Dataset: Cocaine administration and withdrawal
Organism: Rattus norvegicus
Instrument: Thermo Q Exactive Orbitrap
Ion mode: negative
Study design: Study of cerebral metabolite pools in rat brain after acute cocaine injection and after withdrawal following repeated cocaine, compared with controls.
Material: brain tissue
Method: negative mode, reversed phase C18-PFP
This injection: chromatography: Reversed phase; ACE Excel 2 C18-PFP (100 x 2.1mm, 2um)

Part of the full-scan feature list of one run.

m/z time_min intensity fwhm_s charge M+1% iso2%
925.2 1.24 1.8e4 9 1 35 17
216.1 1.24 1.8e4 2 1 18 15
359.2 1.24 9.0e3 2 1 32 -
180.1 1.25 2.0e4 3 1 17 -
361.1 1.25 9.7e3 3 - - -
167.2 1.25 8.1e3 2 - - -
747.1 1.25 5.5e3 7 1 39 -
405.2 1.27 5.5e3 3 - - -
544.3 1.29 1.3e4 2 1 26 -
494.3 1.30 4.2e4 4 - - -
206.1 1.30 1.2e4 2 - - -
358.1 1.30 1.0e4 3 - - -
929.1 1.30 7.5e3 5 1 41 -
329.2 1.30 7.1e3 2 - - -
235.0 1.30 6.4e3 2 - - -
191.1 1.30 6.3e3 2 1 20 -
245.2 1.32 2.0e4 2 1 14 -
466.1 1.32 6.2e3 3 - - -
288.1 1.32 5.6e3 2 1 24 -
461.3 1.33 1.1e4 2 1 32 -
181.1 1.34 1.6e4 2 1 15 -
230.1 1.34 1.0e4 2 1 23 -
335.1 1.34 9.6e3 2 - - -
396.2 1.34 8.7e3 2 - - -
575.2 1.35 4.0e4 2 - - -
149.0 1.35 2.5e4 2 1 6 -
337.1 1.36 8.2e3 2 1 25 -
656.3 1.37 3.1e4 2 1 22 3
398.2 1.37 2.9e4 2 1 18 4
137.0 1.37 9.0e3 2 - - -
499.3 1.37 8.5e3 2 1 24 -
582.3 1.37 6.3e3 2 - - -
491.2 1.37 6.0e3 3 1 28 -
370.1 1.37 3.2e4 2 1 12 7
273.2 1.37 1.4e4 2 - - -
385.2 1.38 2.5e4 2 1 23 -
739.0 1.38 1.4e4 2 1 28 -
329.1 1.38 1.4e4 2 - - -
760.1 1.38 9.3e3 2 - - -
936.7 1.38 6.4e3 3 - - -
